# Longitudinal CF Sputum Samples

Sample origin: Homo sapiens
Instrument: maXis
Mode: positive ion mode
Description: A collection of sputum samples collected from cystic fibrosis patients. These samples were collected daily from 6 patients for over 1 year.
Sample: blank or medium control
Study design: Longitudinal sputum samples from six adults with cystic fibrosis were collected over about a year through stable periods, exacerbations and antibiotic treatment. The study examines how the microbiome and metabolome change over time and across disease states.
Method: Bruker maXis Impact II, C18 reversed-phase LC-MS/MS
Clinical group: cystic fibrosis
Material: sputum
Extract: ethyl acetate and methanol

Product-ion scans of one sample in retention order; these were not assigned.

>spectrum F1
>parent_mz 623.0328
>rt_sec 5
m/z	abundance %
415.9763	17
455.9871	18
477.9814	27
539.9970	53
558.0196	17
623.0290	100

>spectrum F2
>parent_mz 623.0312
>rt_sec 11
m/z	abundance %
477.9839	19
540.0093	92
558.0237	19
623.0340	100

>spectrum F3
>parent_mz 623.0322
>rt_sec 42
m/z	abundance %
475.9986	29
477.9866	28
540.0012	79
558.0165	31
623.0284	100

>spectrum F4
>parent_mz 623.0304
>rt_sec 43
m/z	abundance %
331.9542	38
353.9559	29
393.9700	50
455.9827	38
475.9913	42
477.9870	59
540.0081	100
541.0189	34
623.0361	87

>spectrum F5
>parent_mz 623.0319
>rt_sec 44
m/z	abundance %
351.9562	17
455.9881	25
457.9722	16
475.9962	20
477.9893	21
540.0023	88
623.0345	100

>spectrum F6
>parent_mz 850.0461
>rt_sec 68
m/z	abundance %
249.1580	6
317.9197	6
526.7559	5
589.8400	5
612.7833	6
621.7993	6
626.6434	5
660.8007	5
672.6891	6
675.9811	8
732.9749	8
760.6653	6
807.9979	100
808.1673	5
808.2183	8
809.0018	17
809.0983	6
809.9944	5
815.9849	10
850.0370	10

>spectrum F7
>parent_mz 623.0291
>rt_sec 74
m/z	abundance %
206.9855	15
226.1151	17
290.9295	9
292.0102	9
331.9537	9
333.9439	12
336.7686	12
351.9600	30
393.9689	21
395.9634	10
422.8879	8
434.7561	10
454.8680	9
456.0178	24
462.9193	9
475.9953	21
477.0062	14
477.9829	20
479.8714	10
488.9760	11
528.3804	12
540.0093	76
541.0154	11
542.0134	15
558.0299	12
602.0333	9
623.0364	100

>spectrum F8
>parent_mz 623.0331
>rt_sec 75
m/z	abundance %
126.9793	11
142.9535	11
229.9808	18
230.9743	27
248.9698	27
255.9696	15
261.9867	11
266.8533	15
267.9413	15
290.9285	18
306.9678	14
309.9441	15
329.9557	14
331.9485	16
352.9488	10
370.8399	12
393.9714	21
405.8903	12
413.9787	27
415.9558	10
415.9931	16
473.8649	11
477.9937	41
478.9818	16
540.0076	80
558.0184	19
602.0210	11
623.0289	100

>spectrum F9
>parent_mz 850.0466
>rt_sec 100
m/z	abundance %
104.0003	6
239.0980	5
278.8628	4
333.0827	4
345.9168	5
438.4498	4
448.8606	4
468.6883	4
642.7742	4
674.7199	5
744.2952	4
808.0043	100
809.0009	23
850.0471	11

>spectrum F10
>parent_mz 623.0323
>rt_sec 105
m/z	abundance %
288.9473	8
291.9390	8
329.9625	11
351.9675	10
353.9574	6
373.9630	18
385.1876	6
393.9680	18
412.8524	10
413.9736	9
415.9706	7
447.8724	7
475.9899	23
477.9836	21
478.9881	9
503.9590	7
538.0183	6
540.0096	52
558.0098	19
598.4556	8
623.0286	100

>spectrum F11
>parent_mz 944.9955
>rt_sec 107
m/z	abundance %
342.8879	100
376.2703	58
378.9480	87
448.7205	62
534.8901	50
576.7225	53
648.7880	55
670.3675	83
721.0187	54
726.0165	68
741.7481	54
747.5848	54
784.5370	76
812.2148	55
858.9280	48

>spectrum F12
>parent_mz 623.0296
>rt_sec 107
m/z	abundance %
186.9617	12
188.0137	15
205.9840	15
254.0747	13
268.9875	14
284.8896	15
296.8973	13
310.9642	17
349.9896	10
353.9207	10
373.9604	20
393.9838	22
398.9681	12
415.9744	18
432.7870	15
446.8518	12
455.9840	22
457.0004	10
477.9920	44
478.0699	12
491.8658	14
502.1876	10
540.0004	81
541.0147	22
558.0209	40
623.0274	100

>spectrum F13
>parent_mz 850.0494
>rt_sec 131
m/z	abundance %
175.0358	9
267.1182	5
464.8238	5
466.9469	6
519.1330	5
531.8163	5
564.8892	7
600.7152	11
625.1594	7
652.5839	5
664.7853	7
685.3126	5
772.8566	6
806.8766	8
807.3300	5
807.9980	100
809.0118	21

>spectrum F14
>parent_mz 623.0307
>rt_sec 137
m/z	abundance %
168.0072	20
188.9565	19
189.9673	18
207.9507	17
270.9265	17
327.9606	13
329.9544	14
375.8890	20
393.9765	35
415.9696	19
416.0249	22
434.9626	14
438.8665	20
447.8196	25
450.8327	14
472.8928	15
475.9817	18
477.9866	54
487.0007	14
519.9819	14
532.9711	19
540.0068	100
558.0182	18
623.0282	100

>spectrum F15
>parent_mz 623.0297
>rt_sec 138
m/z	abundance %
209.9770	9
269.9713	13
293.9397	12
311.9453	11
312.0217	10
350.9463	10
391.9706	9
393.9734	12
394.1497	13
415.9713	15
448.8983	10
455.9868	13
456.0191	9
457.9888	28
458.9948	9
460.9943	11
475.9883	11
477.0052	11
482.8581	14
539.9977	85
541.0090	21
558.0212	31
623.0260	100

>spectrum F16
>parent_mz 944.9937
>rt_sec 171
m/z	abundance %
109.1078	28
395.1579	19
581.7922	17
664.4523	13
685.0105	13
686.5786	19
717.5123	16
734.9172	18
742.3747	19
749.3558	14
751.7973	20
790.6833	12
840.2278	20
928.8229	13
944.9944	100

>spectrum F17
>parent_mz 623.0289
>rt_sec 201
m/z	abundance %
185.9473	20
191.9651	16
257.9562	17
285.9563	16
290.0150	31
297.9664	23
300.9013	16
351.9612	16
354.9409	18
383.0011	16
393.9745	28
404.8995	17
415.9754	15
424.9602	21
430.9532	16
456.9785	17
458.0067	23
483.0942	21
484.8971	21
486.8655	17
499.0248	26
500.3601	29
509.1646	15
517.8967	19
540.0038	100
540.1886	17
558.0195	53
623.0223	95

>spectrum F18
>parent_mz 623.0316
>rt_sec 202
m/z	abundance %
125.9893	17
149.0642	12
222.8889	13
287.9537	13
309.9437	13
318.9297	12
327.1440	12
349.9656	21
351.9771	19
355.2388	12
390.0589	19
391.9661	16
406.9747	13
408.9396	13
409.8999	14
415.9665	19
442.7704	12
444.5064	17
455.9946	15
472.9366	15
475.9971	19
477.9886	19
503.9641	12
524.0830	14
524.2284	14
539.9994	100
540.9897	13
623.0284	85

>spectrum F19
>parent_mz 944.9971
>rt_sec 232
m/z	abundance %
80.9515	19
120.9868	12
157.0481	15
197.0705	11
251.1212	14
339.1446	10
398.9758	11
414.2623	10
440.0134	12
480.8857	11
540.8196	13
567.7656	16
634.6553	11
634.9307	12
656.4438	10
658.8601	17
684.8754	10
686.5468	11
690.3262	17
701.0582	10
719.3452	12
724.4387	10
774.7466	11
944.9858	100

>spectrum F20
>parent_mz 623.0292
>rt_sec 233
m/z	abundance %
117.0053	13
208.0861	15
208.9610	13
229.0104	15
250.9770	15
269.9396	27
296.9534	13
315.9690	12
323.9128	14
331.9608	18
341.0163	13
369.2203	17
396.9651	14
415.9830	19
423.9898	13
434.8257	17
455.8667	11
456.0056	12
456.8640	12
458.9928	16
474.0482	17
475.9810	15
477.9827	21
540.0046	57
558.0146	11
559.0153	12
567.0791	12
623.0290	100

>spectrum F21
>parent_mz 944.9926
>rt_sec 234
m/z	abundance %
207.1159	12
221.1178	9
237.1186	8
310.2047	10
323.0919	10
382.7025	13
391.9838	9
513.0610	19
556.0433	9
611.8971	9
637.9281	10
650.9661	14
654.1227	9
672.0635	11
690.8136	10
724.7979	22
746.8495	13
755.5625	9
804.0046	11
805.5437	12
824.0628	10
940.9675	13
941.0554	9
944.9921	100

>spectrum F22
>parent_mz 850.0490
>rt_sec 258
m/z	abundance %
138.9056	7
213.0158	6
225.0970	8
273.0059	9
430.8257	5
456.0338	7
467.8951	5
496.0173	5
497.4457	7
549.0304	6
564.9918	6
609.6072	5
644.6537	5
675.9632	11
685.8407	5
714.9313	5
728.8947	8
730.8856	5
772.8715	5
807.9993	100
809.0060	25
809.1094	5
809.9974	7
830.8478	6
850.0450	15

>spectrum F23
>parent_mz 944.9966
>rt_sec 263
m/z	abundance %
82.9525	22
173.0362	29
287.1931	29
291.1602	40
297.0156	23
405.1718	22
423.1259	24
443.6666	21
489.4377	26
496.7601	19
557.7382	24
568.0157	22
568.8662	22
580.7499	26
588.9130	23
660.0502	34
663.6094	20
668.0157	24
782.2150	26
788.1433	19
796.7990	23
883.1556	29
895.6607	38
922.0085	31
938.8289	20
945.0051	100

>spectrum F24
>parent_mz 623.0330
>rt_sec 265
m/z	abundance %
125.9954	28
185.9300	20
216.9080	22
232.9992	22
251.0327	27
286.9821	19
290.9226	17
306.0032	28
313.9046	17
318.9767	21
374.8952	25
388.9411	21
392.8733	20
393.9722	44
406.9828	19
409.0576	25
415.9623	18
416.9269	19
416.9747	26
443.2062	25
455.9859	35
475.9989	31
477.9791	18
523.0724	21
540.0170	74
558.0120	19
565.2538	17
623.0324	100

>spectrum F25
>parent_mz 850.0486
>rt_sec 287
m/z	abundance %
156.0756	8
229.1724	7
240.1409	6
288.8013	5
294.9190	5
362.8829	8
384.1657	6
412.8701	5
503.8579	6
513.2710	7
602.7673	4
604.8621	6
624.9589	5
640.8270	5
709.0060	5
723.0866	5
748.0265	7
754.8513	7
775.5281	9
808.0016	100
808.1285	7
808.9932	11
809.0359	10
810.0222	5
816.4980	6
821.1229	5
842.4020	7
844.9440	11

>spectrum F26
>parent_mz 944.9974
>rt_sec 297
m/z	abundance %
153.0505	10
186.0810	13
260.0923	15
432.0398	10
468.9720	15
482.9299	10
566.2496	21
627.5388	10
668.1262	18
734.1256	12
772.3105	13
779.0825	10
781.8633	14
806.9235	17
810.9813	13
812.8038	10
827.3179	15
847.9076	11
848.8076	11
849.3967	23
943.3738	11
944.9947	100

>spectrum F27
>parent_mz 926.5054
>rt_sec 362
m/z	abundance %
337.2697	3
537.2723	2
608.8031	2
685.1539	3
698.9682	2
745.0160	2
750.9790	4
805.5422	3
806.9854	2
808.1776	3
824.4490	3
828.5300	3
862.2996	3
868.9859	3
875.9362	3
890.7877	4
907.0104	2
922.0084	100
922.1340	3
923.0154	67
923.3430	3
923.4872	3
924.0063	13

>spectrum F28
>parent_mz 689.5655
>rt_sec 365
m/z	abundance %
110.0737	8
183.1865	11
184.0730	100
185.0743	16
199.1321	9
240.2411	10
255.1377	9
265.2516	7
302.8574	6
319.9757	6
324.8362	6
325.1688	6
337.1035	8
366.1606	8
381.0731	9
387.0879	9
400.0341	8
404.2853	7
412.1006	6
423.0793	6
490.2497	7
504.8884	8
529.7977	10
538.8949	7
556.8451	7
682.9504	6
687.4183	8
689.5566	10

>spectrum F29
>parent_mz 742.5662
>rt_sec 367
m/z	abundance %
120.0822	7
135.1039	7
149.0977	6
172.1160	7
184.0742	100
185.0668	7
226.1246	7
228.1331	7
267.0963	7
284.2083	6
289.1635	8
307.1134	6
399.1275	9
463.2346	6
487.6603	6
498.7283	6
513.2265	7
566.1008	6
580.1445	6
591.6567	6
602.5265	7
603.5249	15
605.5399	24
605.5943	6
606.5506	8
629.0355	7
645.2156	7
682.6708	7

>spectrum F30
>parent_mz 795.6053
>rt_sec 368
m/z	abundance %
81.0798	8
120.0856	9
164.0122	10
184.0756	100
203.0581	8
213.0117	9
217.1164	8
226.1569	9
249.2643	8
256.1286	9
266.2477	8
278.2209	9
365.2278	8
414.2676	8
503.3297	9
514.2219	12
561.5323	8
576.3522	8
605.5528	21
606.5504	60
606.6545	9
607.5603	28
608.5536	14
651.7253	8
668.2619	8
674.9062	8
677.8757	9
780.7684	11

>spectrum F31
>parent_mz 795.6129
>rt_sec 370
m/z	abundance %
125.0025	6
135.1161	6
184.0743	100
227.1031	5
265.2657	7
268.2732	7
314.2747	8
333.9540	6
344.8957	5
352.2858	7
385.2255	5
437.1912	7
449.2158	5
493.2255	7
523.2532	6
605.5585	11
606.5533	31
607.5519	46
608.5571	8
640.2513	5
655.5590	8
659.1934	7
661.1649	5
674.9946	6
734.3889	5
735.5020	6
778.4293	5
795.6129	9

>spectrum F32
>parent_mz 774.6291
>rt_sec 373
m/z	abundance %
125.0067	9
129.0734	7
143.0797	9
167.1192	7
177.1679	8
183.1162	8
184.0730	100
191.1803	7
195.0974	7
203.1779	6
214.1165	9
246.0405	7
341.1432	8
359.0422	7
385.2462	7
387.2915	15
423.0239	8
463.2314	8
495.0862	7
510.5394	9
564.3038	8
571.7586	8
595.8342	8
631.5759	9
632.5660	7
633.4647	9
738.5305	7
772.5198	8

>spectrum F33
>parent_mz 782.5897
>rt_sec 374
m/z	abundance %
110.0731	11
159.1186	7
164.9267	9
184.0731	100
303.2681	5
337.2704	13
340.2906	7
363.2866	13
365.1035	5
365.3068	5
367.1328	6
373.1868	5
389.3075	17
396.8074	8
397.9853	7
441.8859	7
462.3011	6
475.7996	8
491.1414	6
544.7672	6
574.1546	6
592.5279	5
601.5259	10
617.7618	6
639.5687	5
713.4124	7
762.4301	6
780.8531	5

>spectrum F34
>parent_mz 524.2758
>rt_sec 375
m/z	abundance %
86.1010	8
95.0732	7
104.1104	7
125.0041	15
133.0983	7
135.0024	8
152.9991	9
164.0302	8
184.0745	100
185.9941	12
198.9776	8
203.1853	8
207.1328	7
240.0248	9
307.1248	9
337.2688	6
339.2912	15
340.3036	6
361.2798	11
362.2713	9
373.1311	8
385.2802	20
479.2214	6
481.2287	9
482.2253	7
507.2519	6
507.3687	6
513.2628	8

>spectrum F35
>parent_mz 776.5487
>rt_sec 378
m/z	abundance %
125.0019	8
136.0819	10
145.9983	9
184.0756	100
185.0751	9
186.0766	8
263.0233	8
326.2434	13
361.2665	8
387.2839	20
388.2838	11
388.3374	10
389.2997	11
391.1650	9
418.3083	12
450.1790	8
464.3367	7
488.5057	10
521.3098	9
559.2478	9
585.2795	8
590.5554	9
602.3828	10
659.2377	12
707.4030	9
733.4984	10
773.5212	9
774.5297	25

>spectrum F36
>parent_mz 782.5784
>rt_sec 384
m/z	abundance %
108.0936	4
124.9989	6
133.1165	4
184.0749	100
185.0768	6
187.1504	5
219.0199	4
274.9364	4
308.7567	4
318.1424	4
335.0043	4
337.2728	9
339.2924	10
340.2950	6
361.2827	6
389.2961	4
446.3353	4
600.2613	5
601.5185	6
639.5781	7
641.6259	4
700.3294	5
708.9003	5
712.5420	4
736.9809	5
759.8212	4
764.3879	5
782.5828	7

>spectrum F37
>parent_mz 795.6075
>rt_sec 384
m/z	abundance %
106.1158	5
111.1224	5
121.1114	5
129.1014	5
184.0739	100
185.9966	4
187.1107	5
212.1013	5
264.2680	5
265.2435	9
266.2678	5
326.0611	5
397.1829	4
413.1622	4
419.2441	6
482.0619	4
514.3016	6
579.4187	4
595.8622	4
597.8616	4
605.5483	11
606.5497	41
607.5544	27
608.5569	7
655.5582	4
673.9189	4
735.5327	4
795.6122	14

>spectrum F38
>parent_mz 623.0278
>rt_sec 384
m/z	abundance %
120.0786	34
170.0117	30
184.0762	21
186.0773	23
203.1734	33
219.1051	30
238.8982	23
239.1685	27
253.1470	35
271.9404	23
293.1357	25
303.1227	27
339.1223	23
339.2858	25
353.1906	32
357.2068	33
359.0558	26
374.8984	25
380.1317	33
383.4589	28
475.9854	23
477.9747	21
480.9414	27
488.1217	23
540.0004	67
558.0184	58
575.1511	22
623.0289	100

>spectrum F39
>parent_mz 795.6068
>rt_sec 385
m/z	abundance %
134.0733	4
145.9963	3
184.0741	100
185.0734	7
203.1853	4
250.2547	4
265.1136	4
267.2632	4
313.2811	4
341.3043	4
342.3119	4
353.3066	5
397.1915	5
399.1623	4
478.8406	4
500.7640	4
522.2719	3
605.5482	4
606.5489	40
606.6257	6
607.5504	24
608.5468	6
647.7436	4
655.5733	4
657.5834	3
704.3898	4
735.5267	4
795.6011	4

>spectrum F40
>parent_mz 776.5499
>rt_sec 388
m/z	abundance %
111.1197	10
123.1211	11
124.0472	13
134.1073	9
137.1399	8
184.0743	100
185.0740	7
243.1266	8
314.2738	7
337.2657	12
339.2953	12
340.2876	8
361.2747	11
387.2874	17
388.2559	9
389.3127	8
392.2867	7
420.3273	9
540.2419	7
551.6850	7
557.1978	7
561.3749	7
591.5317	13
592.5515	7
614.5468	7
633.8450	9
637.5513	12
731.4949	8

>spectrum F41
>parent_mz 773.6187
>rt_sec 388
m/z	abundance %
95.0916	4
124.9999	4
129.0995	4
184.0762	100
185.0764	11
186.0778	8
265.2782	3
301.9805	4
339.2839	6
373.1806	3
387.2842	10
489.2389	3
547.7176	4
567.3815	5
589.5566	5
599.5218	5
605.5500	4
629.5349	4
631.5636	7
633.5914	3
658.9085	3
725.4332	4
729.4755	4
730.4858	3
732.3811	6
732.4911	4
766.4003	4
770.4917	3

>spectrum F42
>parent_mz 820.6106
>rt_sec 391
m/z	abundance %
129.0998	6
163.1497	5
184.0752	100
184.1298	7
185.0753	11
255.1180	7
283.0249	7
292.9935	7
314.0854	5
337.7955	6
352.2780	7
385.1885	10
431.2343	6
492.3838	6
541.7554	6
543.3022	5
592.3634	5
599.3870	6
631.5814	10
632.5673	5
633.6105	5
637.3877	8
658.6302	5
664.3213	5
689.8912	7
707.8796	5
741.4724	8
741.8998	6

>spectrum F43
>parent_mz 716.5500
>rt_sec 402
m/z	abundance %
111.0846	6
125.0038	5
131.0874	4
184.0730	100
185.0754	6
240.2370	5
247.2384	4
263.2342	5
339.2863	6
340.2855	8
341.2980	5
352.8638	4
378.2709	5
382.2908	5
417.0751	5
430.1731	5
446.3044	4
455.2280	4
456.2542	5
483.6971	4
506.2378	4
526.7125	4
528.4857	4
536.4681	4
546.2866	4
575.5000	8
577.5215	26
578.5158	15

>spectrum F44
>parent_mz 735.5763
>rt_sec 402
m/z	abundance %
109.1072	5
109.1372	7
122.1060	9
125.0066	9
142.9464	6
169.0574	6
184.0740	100
185.0820	6
186.0759	6
220.2161	5
245.1318	6
279.1181	7
317.2109	5
339.2904	6
361.2736	7
367.2975	8
392.2799	6
403.7943	7
430.1658	6
433.2060	6
467.8746	5
467.9554	6
503.9726	5
524.2847	6
591.5590	23
593.5674	9
732.5858	6
735.5711	12

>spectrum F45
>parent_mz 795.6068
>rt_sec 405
m/z	abundance %
113.1067	2
149.1302	2
184.0745	100
185.0760	11
189.0917	3
205.1656	2
254.0073	2
258.1422	2
267.2630	3
337.2757	3
361.2697	3
389.3025	2
390.3000	2
423.3050	3
428.2278	2
482.3849	2
503.3189	3
520.3047	2
536.2896	3
605.5513	11
605.6207	2
606.4767	2
606.5486	27
607.5528	16
608.5555	6
694.3406	2
736.5541	2
795.6036	4

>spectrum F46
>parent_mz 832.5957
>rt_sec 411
m/z	abundance %
117.0689	7
133.1080	10
184.0744	100
185.0724	8
242.1449	9
305.1344	6
339.1781	6
342.1644	6
361.2693	19
385.2946	6
388.3000	9
389.3058	8
392.3811	7
437.9803	6
450.2410	8
476.3876	7
491.2905	9
546.2362	8
554.6861	6
631.6346	10
651.5197	9
653.6110	6
688.3998	7
693.6215	9
741.4542	7
756.9789	7
774.5754	7
776.5913	7

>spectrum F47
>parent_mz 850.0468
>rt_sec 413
m/z	abundance %
139.0622	9
153.0586	8
184.0754	100
191.1767	7
200.1449	7
212.1015	8
217.1375	10
240.1434	10
245.1071	9
265.2382	7
314.0858	8
353.3041	8
398.2752	8
405.2990	8
491.1492	10
502.3362	7
525.2623	6
562.8510	8
577.5325	7
589.5345	13
602.3094	8
605.5576	11
629.5508	7
662.6208	10
769.0699	8
780.9495	7
807.9987	39
809.0014	19

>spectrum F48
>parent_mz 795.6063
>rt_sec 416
m/z	abundance %
86.0995	2
184.0752	100
185.0809	5
186.0762	2
195.0066	3
309.2999	2
530.6486	2
537.5474	3
605.5463	7
606.5536	25
607.5557	12
608.5664	6
625.5190	2
655.5569	3
733.5153	2
795.6058	9

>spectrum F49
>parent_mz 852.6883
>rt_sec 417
m/z	abundance %
146.1056	4
168.0702	3
183.1692	4
184.0738	100
185.0831	9
243.1298	5
268.2739	5
342.2052	4
422.1777	5
430.5064	4
471.1709	4
473.2284	5
481.3803	5
485.7760	5
534.4169	4
589.4988	3
590.5210	4
634.4265	4
667.5164	4
692.3472	6
709.9336	4
769.4847	6
804.5485	3
808.0013	31
844.2937	4
850.0234	4
850.6595	7
852.6766	12

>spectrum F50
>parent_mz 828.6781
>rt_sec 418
m/z	abundance %
87.0513	7
121.1067	5
146.9846	7
184.0736	100
185.0792	5
187.1439	5
197.0458	6
208.0070	5
221.1043	5
222.0094	5
265.2608	5
414.2557	6
463.2970	6
478.7180	6
493.2220	5
495.2334	11
509.7746	8
532.3651	5
534.8523	7
634.8472	10
641.5557	5
683.3740	5
741.4761	13
772.5435	6
797.9444	5
826.6586	16
826.9485	7
828.6730	11

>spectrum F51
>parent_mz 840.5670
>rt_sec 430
m/z	abundance %
97.0682	10
125.1382	9
131.0889	10
182.1033	7
184.0759	100
184.1340	13
185.0864	13
340.2971	10
341.3114	10
361.2626	8
488.7305	9
499.2085	8
526.3249	8
535.2402	9
577.5165	19
578.5221	12
579.5429	13
605.5517	18
629.5422	11
653.5741	14
654.5484	24
655.5689	16
656.5711	11
658.5929	8
666.0867	9
698.4575	8
713.7562	7
837.6027	9
